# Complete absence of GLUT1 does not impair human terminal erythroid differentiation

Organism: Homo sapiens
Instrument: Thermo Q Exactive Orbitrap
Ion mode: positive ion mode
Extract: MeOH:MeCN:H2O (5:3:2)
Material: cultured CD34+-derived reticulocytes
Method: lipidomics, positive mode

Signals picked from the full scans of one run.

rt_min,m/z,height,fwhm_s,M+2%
0.47,252.1629,7.2e4,19,-
0.47,229.0472,7.2e4,26,-
0.47,413.2658,6.2e4,21,-
0.47,159.0416,5.6e4,26,-
0.47,458.2018,4.8e4,9,-
0.47,309.0946,3.3e4,22,-
0.49,322.9927,9.0e4,36,-
0.49,170.0942,4.9e4,62,-
0.49,331.1303,4.4e4,8,-
0.49,329.1491,4.1e4,5,-
0.49,442.9610,3.6e4,26,-
0.51,423.1776,1.1e5,4,-
0.51,222.0050,5.8e4,53,-
0.51,590.9929,2.4e4,14,-
0.53,239.1265,1.1e5,7,-
0.53,508.9892,4.7e4,13,-
0.53,241.0359,4.1e4,72,-
0.53,524.9641,2.6e4,21,-
0.55,154.1201,1.4e5,147,-
0.55,435.2354,8.3e4,5,-
0.55,869.5552,5.2e4,7,-
0.55,364.9518,2.5e4,39,-
0.58,179.1066,1.2e5,5,-
0.58,441.1309,1.0e5,8,-
0.58,367.2378,9.8e4,4,-
0.58,206.0275,4.3e4,43,-
0.58,330.0086,2.5e4,23,-
0.58,362.7586,2.5e4,12,-
0.58,429.2396,2.3e4,35,-
0.58,526.9635,2.1e4,10,-
0.60,281.1747,5.6e4,9,-
0.60,279.1931,4.1e4,7,-
0.62,868.5521,1.0e5,8,-
0.62,295.2266,3.9e4,12,-
0.62,216.9810,2.4e4,18,-
0.62,239.0894,2.1e4,16,-
0.64,149.0597,1.2e5,5,-
0.64,227.1276,1.2e5,4,-
0.64,283.1902,1.1e5,4,-
0.64,452.2187,1.0e5,4,-
0.64,399.1441,8.0e4,7,-
0.64,510.2722,7.3e4,4,-
0.64,277.2157,3.0e4,14,-
0.64,724.5103,2.4e4,8,-
0.64,429.0404,2.4e4,20,-
0.64,331.2090,2.2e4,36,-
0.64,304.0661,2.2e4,8,-
0.66,233.1490,4.4e4,146,-
0.66,337.1043,3.0e4,10,-
0.66,282.9493,2.3e4,42,-
0.68,278.9555,2.8e4,39,-
0.71,411.2375,1.0e5,4,-
0.71,263.1458,2.7e4,26,-
0.71,444.9601,2.5e4,26,-
0.71,664.1160,2.1e4,14,-
0.73,415.2112,5.0e4,5,-
0.73,156.0788,2.7e4,72,-
0.73,575.1053,1.7e4,13,-
0.75,262.9820,1.4e5,53,-
0.75,395.2425,1.0e5,5,-
0.75,417.2244,9.0e4,5,-
0.75,280.9544,6.0e4,55,-
0.75,193.1223,5.2e4,6,-
0.75,288.9920,3.7e4,40,-
0.75,157.0835,1.9e4,27,-
0.75,142.1227,1.9e4,31,-
0.75,132.1020,1.8e4,47,-
0.75,244.8705,1.8e4,6,-
0.75,1057.2825,1.6e4,40,-
0.77,163.1112,1.3e5,4,-
0.77,146.1652,1.0e5,76,-
0.77,149.0595,9.7e4,5,-
0.77,219.1741,8.7e4,4,-
0.77,362.9570,7.3e4,38,-
0.77,296.9282,4.5e4,49,-
0.77,188.1757,4.5e4,40,-
0.77,297.1591,3.4e4,29,-
0.77,150.1277,2.7e4,90,-
0.77,555.1760,2.4e4,36,-
0.77,185.0857,2.4e4,49,-
0.77,182.0317,2.2e4,63,-
0.77,1054.2970,2.0e4,40,-
0.77,289.1621,1.7e4,20,-
0.79,343.2954,1.0e5,5,-
0.79,433.1985,8.0e4,6,-
0.79,297.1694,6.2e4,5,-
0.79,986.2341,2.7e4,69,-
0.81,271.2744,2.6e4,5,-
0.84,1177.2101,3.3e4,64,-
0.84,239.9776,1.8e4,17,-
0.86,166.0514,3.9e4,72,-
0.86,299.1104,1.9e4,22,-
0.86,157.0972,1.2e4,8,-
0.88,363.1566,3.0e4,38,-
0.88,630.1936,2.3e4,66,-
0.90,285.2901,1.0e5,8,-
0.90,906.2586,2.3e4,68,-
0.92,128.1071,4.1e4,138,-
0.92,1119.2415,2.3e4,51,-
0.92,225.2212,1.9e4,12,-
0.94,271.2267,9.4e4,17,-
0.94,183.0615,3.6e4,80,-
0.94,243.2180,2.8e4,55,-
0.94,206.0775,2.8e4,57,-
0.94,199.0390,2.7e4,64,-
0.94,184.0456,2.4e4,47,-
0.94,441.2611,1.9e4,5,-
0.94,191.1795,1.8e4,5,-
0.94,155.1179,1.6e4,12,-
0.94,968.2041,1.5e4,12,-
0.94,309.1824,1.3e4,10,-
0.97,233.0543,1.2e5,44,-
0.97,293.2086,6.8e4,25,-
0.97,179.0353,4.6e4,73,-
0.97,984.2325,2.7e4,104,-
0.97,181.0331,2.1e4,29,-
0.97,217.0621,1.7e4,26,-
0.97,292.2577,1.6e4,22,-
0.99,241.0256,5.0e4,95,-
0.99,227.1060,3.2e4,69,-
0.99,258.0885,2.3e4,39,-
0.99,268.1039,1.7e4,38,-
0.99,139.9147,1.5e4,34,-
0.99,166.0545,1.4e4,12,-
0.99,380.1340,1.4e4,9,-
1.01,352.2245,7.9e4,13,-
1.01,257.2334,6.5e4,34,-
1.01,222.0550,5.2e4,68,-
1.01,172.9756,4.4e4,94,-
1.01,244.1030,4.2e4,91,-
1.01,270.3155,3.4e4,10,-
1.01,180.1471,3.3e4,46,-
1.01,236.2373,2.7e4,10,-
1.01,198.0311,2.3e4,40,-
1.01,907.2595,2.0e4,50,-
1.01,197.1285,1.7e4,14,-
1.01,242.0891,1.6e4,39,-
1.03,235.0498,4.9e4,44,-
1.03,158.0126,4.6e4,87,-
1.03,241.0495,2.8e4,51,-
1.03,157.0045,2.3e4,39,-
1.03,235.0556,1.7e4,14,-
1.05,267.2795,1.3e5,6,-
1.05,279.2317,5.4e4,103,-
1.05,235.2056,3.3e4,10,-
1.05,215.0575,2.1e4,35,-
1.05,192.0415,1.9e4,13,-
1.05,221.1235,1.4e4,14,-
1.07,159.1685,5.2e4,52,-
1.07,169.1335,2.0e4,52,-
1.07,269.2337,1.8e4,16,-
1.10,225.0429,7.9e4,5,-
1.10,299.0616,6.6e4,6,-
1.10,224.0629,6.3e4,8,-
1.10,152.1070,1.8e4,35,-
1.10,203.0763,1.7e4,10,-
1.12,140.0018,1.4e5,99,-
1.12,186.0794,8.3e4,102,-
1.12,185.0821,6.0e4,99,-
1.12,341.1086,5.4e4,6,-
1.12,283.1213,5.0e4,8,-
1.12,142.0349,4.6e4,78,-
1.12,277.2159,3.2e4,13,-
1.12,186.1489,2.2e4,69,-
1.12,159.9701,2.1e4,38,-
1.12,281.1743,1.9e4,16,-
1.12,166.0864,1.8e4,12,-
1.12,909.2357,1.7e4,8,-
1.12,220.2060,1.7e4,9,-
1.12,210.0078,1.7e4,12,-
1.12,983.2767,1.7e4,29,-
1.12,253.1427,1.6e4,9,-
1.12,177.0799,1.5e4,12,-
1.12,167.1179,1.5e4,6,-
1.14,212.2372,1.2e5,5,-
1.14,167.0485,5.1e4,72,-
1.14,365.1358,3.4e4,10,-
1.14,143.0551,2.7e4,60,-
1.14,1178.2091,2.6e4,73,-
1.14,268.0608,2.2e4,31,-
1.14,202.1437,1.9e4,43,-
1.14,311.1854,1.8e4,13,-
1.14,198.1490,1.6e4,16,-
1.14,177.9807,1.5e4,39,-
1.14,248.2373,1.4e4,13,-
1.14,251.1856,1.4e4,18,-
1.16,235.1695,7.3e4,5,-
1.16,176.9831,5.6e4,89,-
1.16,228.1958,2.3e4,56,-
1.16,143.9809,1.7e4,16,-
1.16,155.1179,1.7e4,13,-
1.16,187.1442,1.5e4,20,-
1.18,192.0074,2.3e4,46,-
1.18,230.1751,2.2e4,53,-
1.18,237.2213,2.0e4,52,-
1.18,1056.2907,2.0e4,22,-
1.18,178.1227,1.8e4,29,-
1.18,1021.3042,1.6e4,9,-
1.18,145.1336,1.6e4,30,-
1.18,474.2686,1.6e4,23,-
